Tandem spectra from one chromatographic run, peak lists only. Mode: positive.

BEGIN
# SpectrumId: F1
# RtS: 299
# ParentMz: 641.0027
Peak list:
peak 641.0002 / 1000
peak 478.0036 / 222
peak 602.0168 / 198
peak 160.0306 / 184
peak 532.8965 / 159
peak 603.0291 / 155
peak 628.0690 / 155
peak 229.0276 / 150
peak 238.9632 / 150
peak 429.1428 / 150
peak 332.9062 / 145
peak 225.9767 / 140
peak 235.1268 / 140
peak 267.0132 / 140
peak 399.1678 / 140
peak 438.9758 / 140
peak 202.9536 / 135
peak 319.1942 / 135
peak 619.0782 / 135
peak 626.0483 / 135
peak 248.9301 / 126
peak 499.5386 / 126
peak 549.9360 / 126
peak 619.0125 / 126
peak 232.9646 / 121
peak 209.1147 / 116
peak 418.9363 / 116
peak 542.0096 / 116
peak 204.9404 / 111
peak 549.0600 / 111
peak 299.0930 / 106
peak 558.4405 / 106
peak 572.4023 / 106
peak 607.6410 / 106
peak 288.8821 / 101
peak 375.9674 / 101
END

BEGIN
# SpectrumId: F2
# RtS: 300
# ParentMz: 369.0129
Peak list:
peak 349.0037 / 1000
peak 339.0038 / 598
peak 246.9229 / 411
peak 245.9397 / 366
peak 176.9436 / 357
peak 237.1180 / 357
peak 250.9249 / 357
peak 288.9253 / 357
peak 243.9331 / 348
peak 348.7578 / 339
peak 298.9873 / 312
peak 210.9266 / 303
peak 228.9971 / 303
peak 293.0050 / 286
peak 317.9977 / 286
peak 333.9641 / 286
peak 219.1300 / 277
peak 228.9052 / 259
peak 270.9538 / 259
peak 156.9917 / 250
peak 245.9143 / 241
peak 247.9883 / 241
peak 251.1446 / 241
END

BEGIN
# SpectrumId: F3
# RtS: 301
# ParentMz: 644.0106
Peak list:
peak 644.0077 / 1000
peak 641.0018 / 159
peak 602.0239 / 116
peak 603.0377 / 67
peak 641.5044 / 67
peak 168.0025 / 57
peak 253.0137 / 55
peak 508.9685 / 55
peak 552.8680 / 55
peak 634.3389 / 55
peak 245.0533 / 48
peak 641.9711 / 48
peak 373.9855 / 47
peak 273.9154 / 45
peak 500.7026 / 43
peak 535.9804 / 43
peak 594.9798 / 43
peak 609.4180 / 42
peak 126.9556 / 40
peak 229.0956 / 40
peak 244.0452 / 40
peak 558.9346 / 40
peak 574.4703 / 40
peak 622.0353 / 40
peak 624.0101 / 38
peak 315.1751 / 36
peak 408.1928 / 36
peak 468.3427 / 36
peak 602.1699 / 36
peak 604.0370 / 36
peak 395.0330 / 35
peak 458.8953 / 35
peak 506.9743 / 35
peak 513.1934 / 35
peak 522.9244 / 35
peak 639.2023 / 35
END

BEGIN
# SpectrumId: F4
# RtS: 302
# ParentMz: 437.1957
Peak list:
peak 437.1950 / 1000
peak 395.0153 / 121
peak 344.9818 / 89
peak 413.4756 / 83
peak 118.0047 / 81
peak 244.1673 / 78
peak 171.1321 / 72
peak 364.0829 / 72
peak 239.0115 / 69
peak 343.9274 / 69
peak 260.0157 / 67
peak 371.9253 / 67
peak 405.9438 / 67
peak 397.2064 / 65
peak 386.9082 / 58
peak 417.2592 / 58
peak 332.9167 / 56
peak 281.9349 / 54
peak 355.0227 / 54
peak 378.2901 / 54
peak 195.0262 / 51
peak 220.9670 / 51
peak 233.0416 / 51
peak 370.8653 / 51
peak 389.9906 / 47
peak 416.1385 / 47
peak 137.1358 / 45
peak 215.0033 / 45
peak 264.8194 / 45
peak 289.0694 / 45
peak 260.9259 / 43
peak 277.0597 / 43
peak 389.7859 / 43
peak 412.0245 / 43
peak 361.0529 / 40
peak 418.2930 / 40
END

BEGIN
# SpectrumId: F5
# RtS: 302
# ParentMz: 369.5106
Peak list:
peak 360.0115 / 1000
peak 349.0000 / 861
peak 297.9911 / 722
peak 288.9865 / 684
peak 348.0043 / 583
peak 309.9457 / 532
peak 171.0798 / 468
peak 247.9348 / 443
peak 298.9888 / 405
peak 350.0111 / 405
peak 276.9916 / 380
peak 212.9203 / 367
peak 328.7390 / 367
peak 146.0204 / 354
peak 287.9443 / 354
peak 331.1253 / 354
peak 338.6849 / 342
peak 81.0808 / 329
peak 192.0376 / 329
peak 224.9401 / 329
END

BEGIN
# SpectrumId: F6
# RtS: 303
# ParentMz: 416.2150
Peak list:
peak 119.0913 / 1000
peak 120.0940 / 214
peak 135.0846 / 127
peak 375.4488 / 100
peak 119.0574 / 93
peak 87.0487 / 67
peak 157.1058 / 58
peak 83.0555 / 49
peak 272.0061 / 47
peak 387.8893 / 45
peak 400.2551 / 45
peak 344.7923 / 42
peak 331.2202 / 40
peak 393.8584 / 40
peak 122.1122 / 38
peak 147.0664 / 38
peak 204.0549 / 38
peak 331.9517 / 38
peak 285.9807 / 34
peak 392.9453 / 34
peak 152.9872 / 33
peak 232.9217 / 33
peak 366.8036 / 33
peak 393.9867 / 33
peak 395.4618 / 33
peak 170.9922 / 31
peak 208.0143 / 31
peak 273.1548 / 31
peak 313.2015 / 31
peak 356.7904 / 31
peak 380.2631 / 31
peak 390.8880 / 31
peak 409.1642 / 31
END

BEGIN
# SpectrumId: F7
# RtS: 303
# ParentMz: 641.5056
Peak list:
peak 602.0194 / 1000
peak 217.0951 / 328
peak 87.0683 / 319
peak 320.0552 / 319
peak 580.0136 / 310
peak 598.0062 / 310
peak 569.9370 / 284
peak 595.8248 / 284
peak 271.1222 / 259
peak 520.0098 / 259
peak 608.0806 / 233
peak 624.9862 / 224
peak 641.5056 / 224
peak 214.9090 / 216
peak 250.9395 / 216
peak 417.9732 / 216
peak 594.0057 / 216
peak 343.4081 / 207
peak 475.9842 / 207
peak 532.7594 / 207
peak 574.0913 / 207
peak 578.9192 / 207
peak 600.1802 / 207
peak 181.1244 / 198
peak 630.9657 / 198
peak 189.0263 / 190
peak 267.9411 / 190
peak 311.9158 / 190
peak 552.5734 / 190
peak 476.2581 / 181
peak 557.0597 / 181
peak 566.9716 / 181
peak 574.8573 / 181
peak 633.0872 / 181
peak 440.8685 / 172
peak 100.9520 / 164
END

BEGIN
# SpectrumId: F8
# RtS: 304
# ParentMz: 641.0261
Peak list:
peak 602.0214 / 1000
peak 435.0040 / 953
peak 402.7439 / 907
peak 542.0040 / 791
peak 628.1335 / 674
peak 99.9919 / 651
peak 118.0006 / 651
peak 454.8706 / 651
peak 474.6846 / 651
peak 538.0056 / 651
peak 457.2502 / 604
peak 545.1226 / 604
peak 119.0900 / 581
peak 254.9868 / 535
peak 266.9280 / 535
peak 507.1137 / 535
peak 561.2025 / 535
peak 537.8612 / 511
peak 582.0185 / 511
peak 599.8633 / 511
peak 620.7793 / 511
peak 348.8480 / 488
peak 436.9636 / 488
peak 637.8265 / 488
peak 159.0930 / 465
peak 279.0110 / 465
peak 382.9189 / 465
peak 518.1990 / 465
peak 539.9881 / 465
peak 574.9913 / 465
peak 603.0402 / 465
peak 622.0291 / 465
peak 362.8788 / 442
peak 398.9675 / 442
peak 557.8550 / 442
peak 226.0517 / 419
END

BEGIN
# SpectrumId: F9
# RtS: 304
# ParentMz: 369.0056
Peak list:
peak 247.9341 / 1000
peak 360.0193 / 761
peak 179.1494 / 543
peak 339.0015 / 500
peak 150.9057 / 424
peak 145.9636 / 380
peak 289.7186 / 380
peak 315.8104 / 380
peak 245.9376 / 359
peak 321.9998 / 359
peak 271.9303 / 348
peak 331.9498 / 348
peak 120.9770 / 337
peak 182.9709 / 337
peak 162.1329 / 326
peak 307.9738 / 304
peak 308.0074 / 304
peak 326.8700 / 304
peak 359.0129 / 304
peak 83.0919 / 293
peak 172.8758 / 293
peak 291.0211 / 293
peak 349.0130 / 283
peak 247.0900 / 272
peak 322.2762 / 272
peak 330.0028 / 272
peak 339.2148 / 272
peak 215.1093 / 261
END

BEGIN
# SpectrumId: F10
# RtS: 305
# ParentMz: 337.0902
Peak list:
peak 224.9456 / 1000
peak 240.1659 / 596
peak 287.0567 / 596
peak 205.1980 / 577
peak 328.0199 / 577
peak 331.9301 / 577
peak 95.0933 / 500
peak 229.9208 / 500
peak 289.2189 / 481
peak 313.2090 / 481
peak 334.9886 / 481
peak 200.9563 / 442
peak 294.8782 / 442
peak 308.2205 / 404
peak 215.0261 / 385
peak 317.1102 / 385
peak 314.8640 / 346
peak 206.8863 / 327
peak 335.2222 / 327
END

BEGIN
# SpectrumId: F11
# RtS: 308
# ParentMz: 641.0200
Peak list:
peak 602.0281 / 1000
peak 562.0072 / 672
peak 402.1515 / 574
peak 369.1736 / 524
peak 515.3273 / 475
peak 579.7974 / 475
peak 582.0135 / 475
peak 603.0285 / 475
peak 159.1149 / 459
peak 176.9477 / 459
peak 496.3090 / 459
peak 522.6592 / 443
peak 299.9699 / 426
peak 422.5172 / 426
peak 528.8713 / 426
peak 144.0558 / 410
peak 292.8637 / 410
peak 330.0342 / 410
peak 354.9567 / 410
peak 514.9998 / 394
peak 159.0035 / 377
peak 364.9093 / 377
peak 113.9699 / 361
peak 287.9448 / 361
peak 550.8719 / 361
peak 556.8873 / 361
peak 563.4615 / 361
peak 337.0898 / 344
peak 471.6784 / 344
peak 549.0192 / 344
peak 217.0036 / 328
peak 308.8683 / 328
peak 373.9666 / 328
peak 415.9774 / 328
peak 471.1948 / 328
peak 615.5045 / 328
END

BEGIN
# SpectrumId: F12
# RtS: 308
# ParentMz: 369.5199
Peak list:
peak 247.9359 / 1000
peak 338.7267 / 424
peak 212.9197 / 335
peak 358.0070 / 335
peak 243.9411 / 297
peak 138.9877 / 285
peak 348.7352 / 285
peak 355.9520 / 285
peak 320.0034 / 266
peak 228.1723 / 240
peak 300.0030 / 209
peak 349.0073 / 209
peak 248.9608 / 203
peak 271.9351 / 203
peak 296.9711 / 203
peak 254.9167 / 190
peak 327.9955 / 190
peak 170.9754 / 177
END

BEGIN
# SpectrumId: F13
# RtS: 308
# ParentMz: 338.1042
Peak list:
peak 338.1065 / 1000
peak 152.9786 / 628
peak 310.9115 / 628
peak 192.8570 / 604
peak 136.9207 / 581
peak 277.1477 / 558
peak 172.9228 / 535
peak 247.0625 / 535
peak 284.9877 / 535
peak 227.0541 / 512
peak 256.9540 / 512
peak 272.9671 / 512
peak 290.9126 / 512
peak 221.1534 / 465
peak 244.0577 / 465
peak 299.0825 / 442
peak 193.1284 / 419
peak 224.9159 / 419
peak 330.9105 / 419
peak 336.1519 / 419
peak 317.0562 / 395
END

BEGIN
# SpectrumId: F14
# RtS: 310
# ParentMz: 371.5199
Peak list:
peak 247.9332 / 1000
peak 349.0078 / 898
peak 348.0041 / 788
peak 360.0078 / 525
peak 291.9519 / 407
peak 175.0139 / 381
peak 268.2650 / 365
peak 294.0286 / 365
peak 185.9529 / 322
peak 229.9273 / 322
peak 254.9331 / 313
peak 328.6944 / 305
peak 95.0882 / 297
peak 302.9255 / 297
peak 316.9489 / 288
peak 138.9903 / 280
peak 288.9831 / 280
peak 331.9645 / 280
peak 329.0013 / 271
peak 243.9420 / 263
peak 140.1485 / 254
peak 145.0184 / 254
peak 270.0143 / 254
END

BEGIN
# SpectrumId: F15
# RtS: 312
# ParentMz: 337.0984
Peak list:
peak 250.9578 / 1000
peak 307.0015 / 770
peak 274.9373 / 750
peak 245.0580 / 654
peak 314.2162 / 539
peak 317.0335 / 500
peak 157.0291 / 481
peak 252.0405 / 442
peak 300.8915 / 442
peak 123.0866 / 423
peak 214.8967 / 423
peak 266.9277 / 423
peak 298.0538 / 423
peak 80.9491 / 404
peak 264.0611 / 385
peak 308.1439 / 385
peak 331.2204 / 385
peak 314.0061 / 365
peak 294.1399 / 346
END

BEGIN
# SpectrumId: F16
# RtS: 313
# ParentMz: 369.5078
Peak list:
peak 245.9367 / 1000
peak 271.9340 / 839
peak 247.9287 / 823
peak 358.0074 / 823
peak 307.9989 / 758
peak 212.9152 / 726
peak 254.9250 / 629
peak 285.9452 / 564
peak 275.1442 / 532
peak 329.2344 / 516
peak 334.8054 / 516
peak 338.9955 / 516
peak 266.9252 / 484
peak 286.9349 / 484
peak 308.9979 / 484
peak 360.0168 / 484
peak 160.9644 / 468
peak 289.9426 / 468
peak 288.7287 / 452
peak 340.8866 / 452
peak 268.2578 / 436
peak 285.1765 / 419
peak 298.6848 / 419
peak 86.1056 / 403
peak 349.0062 / 403
END

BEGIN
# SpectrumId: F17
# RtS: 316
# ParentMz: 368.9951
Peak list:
peak 349.0133 / 1000
peak 247.9385 / 545
peak 254.9162 / 495
peak 339.2196 / 485
peak 297.9904 / 475
peak 229.9194 / 455
peak 238.9336 / 404
peak 245.9375 / 384
peak 355.9430 / 384
peak 300.7676 / 364
peak 346.2169 / 354
peak 312.0697 / 344
peak 339.7275 / 333
peak 214.9227 / 323
peak 138.9932 / 313
peak 197.0551 / 313
peak 120.9851 / 303
peak 288.9687 / 303
peak 232.9863 / 293
peak 293.1280 / 293
peak 336.7624 / 293
peak 348.6885 / 283
peak 211.2009 / 273
peak 343.0029 / 273
peak 168.9487 / 263
peak 164.9603 / 252
peak 252.9439 / 252
peak 330.0064 / 252
END

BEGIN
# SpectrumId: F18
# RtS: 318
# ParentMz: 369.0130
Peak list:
peak 349.0037 / 1000
peak 245.9399 / 602
peak 268.2638 / 602
peak 350.7509 / 510
peak 248.9230 / 479
peak 339.0002 / 479
peak 195.0509 / 408
peak 177.9947 / 357
peak 285.9533 / 357
peak 266.8739 / 337
peak 360.0057 / 337
peak 297.9940 / 326
peak 265.1433 / 316
peak 326.9946 / 306
peak 135.1281 / 296
peak 271.9653 / 296
peak 303.9577 / 296
peak 306.9370 / 296
peak 250.9127 / 286
peak 270.9762 / 286
peak 290.1148 / 286
peak 140.9898 / 265
peak 307.9980 / 265
peak 327.2097 / 265
peak 329.9543 / 265
peak 355.9600 / 265
peak 148.9722 / 255
peak 181.0855 / 255
peak 338.0031 / 255
peak 362.9272 / 255
END

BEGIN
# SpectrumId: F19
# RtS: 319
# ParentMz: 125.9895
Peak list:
peak 84.9660 / 1000
peak 120.9858 / 135
peak 116.9760 / 129
peak 85.9531 / 59
peak 103.9786 / 54
peak 122.0253 / 51
END

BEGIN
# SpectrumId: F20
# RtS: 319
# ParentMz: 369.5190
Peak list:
peak 297.9922 / 1000
peak 358.0174 / 692
peak 350.0058 / 680
peak 360.0022 / 641
peak 349.0048 / 603
peak 351.2216 / 577
peak 247.9319 / 539
peak 338.9986 / 487
peak 254.9299 / 461
peak 271.9694 / 449
peak 349.2486 / 449
peak 268.9110 / 436
peak 331.0052 / 423
peak 100.9780 / 385
peak 227.9310 / 385
peak 261.7150 / 372
peak 280.2001 / 372
peak 299.6901 / 372
peak 245.9359 / 359
peak 254.9079 / 359
peak 313.9419 / 359
peak 333.9488 / 359
END

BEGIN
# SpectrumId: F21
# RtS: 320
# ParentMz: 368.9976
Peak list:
peak 243.9413 / 1000
peak 297.9905 / 756
peak 326.2499 / 577
peak 329.0085 / 500
peak 347.0034 / 487
peak 287.9492 / 449
peak 118.9704 / 436
peak 247.9275 / 423
peak 165.0027 / 410
peak 350.0067 / 410
peak 358.0072 / 410
peak 360.0064 / 410
peak 333.8893 / 385
peak 223.9136 / 372
peak 352.7376 / 359
peak 339.0063 / 346
peak 227.0008 / 333
peak 298.9881 / 333
peak 353.1230 / 333
peak 159.1107 / 321
peak 204.9687 / 321
peak 321.0052 / 321
peak 185.9537 / 308
peak 206.9653 / 308
peak 269.9395 / 308
END

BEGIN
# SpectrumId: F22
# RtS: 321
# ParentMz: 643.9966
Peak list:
peak 641.0077 / 1000
peak 602.0052 / 543
peak 428.9659 / 432
peak 444.8475 / 432
peak 181.0108 / 420
peak 459.0648 / 333
peak 602.0494 / 321
peak 248.9549 / 309
peak 511.0101 / 309
peak 116.9808 / 296
peak 222.0495 / 296
peak 225.0146 / 296
peak 289.9725 / 296
peak 437.9746 / 296
peak 521.9980 / 296
peak 240.0213 / 284
peak 337.2034 / 284
peak 519.1493 / 284
peak 594.9810 / 284
peak 154.9345 / 259
peak 174.9689 / 259
peak 187.0936 / 259
peak 231.0113 / 259
peak 354.8217 / 259
peak 541.8786 / 259
peak 590.0280 / 259
peak 639.9940 / 259
peak 640.9286 / 259
peak 499.9885 / 247
peak 622.0219 / 247
peak 281.0225 / 235
peak 307.8970 / 235
peak 311.2269 / 235
peak 330.9808 / 235
peak 456.9949 / 235
peak 620.0149 / 235
END

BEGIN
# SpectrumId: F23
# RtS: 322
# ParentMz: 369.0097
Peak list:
peak 268.2655 / 1000
peak 348.9954 / 615
peak 229.9278 / 490
peak 243.9477 / 448
peak 201.8626 / 406
peak 355.9447 / 406
peak 247.9358 / 365
peak 289.0847 / 333
peak 226.9832 / 323
peak 287.9767 / 323
peak 140.0354 / 312
peak 307.9944 / 312
peak 339.9998 / 312
peak 349.9997 / 312
peak 124.0219 / 302
peak 297.9884 / 302
peak 338.3199 / 302
peak 338.9986 / 292
peak 204.0871 / 281
peak 266.9835 / 281
peak 270.0023 / 281
peak 229.9550 / 260
peak 307.9647 / 260
peak 334.1176 / 250
END

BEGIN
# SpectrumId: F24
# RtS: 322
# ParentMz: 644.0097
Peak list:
peak 644.0118 / 1000
peak 641.0005 / 216
peak 602.0259 / 67
peak 642.0108 / 58
peak 229.9873 / 34
peak 598.9716 / 28
peak 530.2789 / 27
peak 623.0510 / 26
peak 268.9265 / 24
peak 289.2706 / 24
peak 320.0255 / 24
peak 604.0880 / 24
peak 354.9679 / 23
peak 475.3132 / 23
peak 291.9398 / 23
peak 527.6611 / 23
peak 582.0657 / 23
peak 290.0117 / 22
peak 385.0527 / 22
peak 524.9651 / 22
peak 583.1299 / 21
peak 502.9747 / 20
peak 80.9546 / 19
peak 382.8709 / 19
peak 321.0226 / 18
peak 342.2480 / 18
peak 517.8502 / 18
peak 599.0085 / 18
peak 611.8922 / 18
peak 97.0349 / 18
peak 175.0276 / 18
peak 488.1448 / 18
peak 541.3936 / 18
peak 545.0502 / 18
peak 317.0707 / 17
peak 445.9398 / 17
END

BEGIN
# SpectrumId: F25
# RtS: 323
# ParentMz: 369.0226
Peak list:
peak 268.2690 / 1000
peak 297.9915 / 930
peak 360.0115 / 825
peak 367.2580 / 772
peak 247.9322 / 702
peak 347.9920 / 684
peak 352.3491 / 684
peak 358.0114 / 684
peak 285.0747 / 631
peak 348.4216 / 631
peak 229.9245 / 614
peak 254.9279 / 562
peak 326.9792 / 562
peak 218.9442 / 544
peak 225.9348 / 544
peak 340.0106 / 544
peak 210.0162 / 526
peak 345.6748 / 526
peak 353.9594 / 509
peak 307.7246 / 491
peak 314.9160 / 491
peak 333.9139 / 491
peak 328.9984 / 474
peak 350.0058 / 474
END

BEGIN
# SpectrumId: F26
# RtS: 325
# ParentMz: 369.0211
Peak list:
peak 247.9327 / 1000
peak 246.9210 / 796
peak 349.0176 / 439
peak 228.7960 / 418
peak 243.9386 / 418
peak 254.9166 / 408
peak 304.2018 / 367
peak 343.2638 / 357
peak 268.2646 / 326
peak 309.1604 / 326
peak 86.9727 / 316
peak 162.9602 / 316
peak 325.1923 / 316
peak 254.7442 / 296
peak 293.1042 / 286
peak 160.9262 / 275
peak 251.0674 / 275
peak 263.9468 / 275
peak 344.7605 / 275
peak 267.9736 / 265
peak 355.9586 / 265
peak 118.1020 / 255
peak 165.0079 / 255
peak 243.7836 / 255
peak 270.9207 / 255
END

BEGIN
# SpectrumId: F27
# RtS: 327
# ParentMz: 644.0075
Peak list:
peak 644.0080 / 1000
peak 641.0108 / 181
peak 317.0601 / 159
peak 171.0095 / 144
peak 557.9443 / 106
peak 80.0069 / 97
peak 275.0336 / 69
peak 557.6800 / 69
peak 397.0024 / 66
peak 561.1375 / 66
peak 361.1338 / 64
peak 307.8257 / 60
peak 583.0237 / 53
peak 639.2283 / 53
peak 243.0290 / 51
peak 589.3302 / 51
peak 207.0055 / 49
peak 211.9074 / 49
peak 373.0481 / 49
peak 572.8788 / 49
peak 581.9675 / 49
peak 329.9416 / 46
peak 562.0264 / 46
peak 188.9632 / 44
peak 488.8401 / 44
peak 565.1501 / 44
peak 602.0229 / 44
peak 264.2818 / 42
peak 159.0129 / 40
peak 241.0764 / 40
peak 540.9363 / 40
peak 339.0174 / 38
peak 342.9344 / 38
peak 400.7713 / 38
peak 454.9229 / 38
peak 477.9742 / 38
END

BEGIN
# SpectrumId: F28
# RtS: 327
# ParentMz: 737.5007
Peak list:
peak 737.5035 / 1000
peak 334.0391 / 39
peak 649.0702 / 38
peak 716.5139 / 36
peak 325.0130 / 35
peak 538.0939 / 34
peak 358.8412 / 33
peak 304.9898 / 30
peak 345.0131 / 30
peak 392.8178 / 30
peak 623.0186 / 30
peak 693.0020 / 30
peak 306.2833 / 29
peak 317.0414 / 29
peak 117.9908 / 25
peak 184.0726 / 25
peak 366.9432 / 25
peak 715.2122 / 25
peak 373.0855 / 24
peak 377.9659 / 24
peak 584.3453 / 24
peak 650.8768 / 24
peak 652.3803 / 24
peak 456.8158 / 23
peak 635.0417 / 23
peak 371.0341 / 21
peak 633.0754 / 20
peak 665.9361 / 20
peak 731.0670 / 20
peak 261.9512 / 19
peak 463.1098 / 19
peak 622.0259 / 19
peak 663.0140 / 19
peak 666.2234 / 19
peak 671.9952 / 19
peak 672.9421 / 19
END

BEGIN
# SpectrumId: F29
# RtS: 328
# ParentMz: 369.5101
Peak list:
peak 309.1546 / 1000
peak 338.9924 / 980
peak 358.0104 / 941
peak 244.8166 / 843
peak 360.0190 / 824
peak 367.2646 / 804
peak 241.9447 / 745
peak 249.9263 / 726
peak 348.9974 / 706
peak 267.9738 / 647
peak 136.9959 / 608
peak 229.9243 / 608
peak 329.9325 / 608
peak 358.0405 / 608
peak 138.9879 / 588
peak 247.9299 / 588
peak 255.8872 / 569
peak 339.9905 / 569
peak 352.8637 / 569
peak 145.1065 / 549
peak 264.9346 / 549
peak 268.8804 / 549
peak 329.7374 / 549
peak 250.9421 / 529
peak 270.0031 / 529
peak 348.7227 / 529
peak 285.9921 / 510
peak 290.9289 / 510
peak 317.9984 / 510
END

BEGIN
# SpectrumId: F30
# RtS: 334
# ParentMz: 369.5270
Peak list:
peak 247.9330 / 1000
peak 349.0099 / 928
peak 273.8909 / 551
peak 289.1338 / 551
peak 288.9235 / 522
peak 245.9157 / 507
peak 348.7589 / 507
peak 270.2273 / 493
peak 355.9654 / 478
peak 225.9346 / 464
peak 339.0052 / 449
peak 353.9453 / 449
peak 170.9791 / 435
peak 258.9747 / 435
peak 277.2261 / 435
peak 250.9909 / 420
peak 256.9858 / 420
peak 224.9412 / 406
peak 99.0525 / 391
peak 338.7675 / 391
peak 244.9454 / 377
peak 245.9459 / 377
peak 329.0036 / 377
peak 338.0081 / 377
END

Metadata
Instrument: impact
Method: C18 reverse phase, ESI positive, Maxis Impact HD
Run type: blank
Dataset: Malawi Legume Study
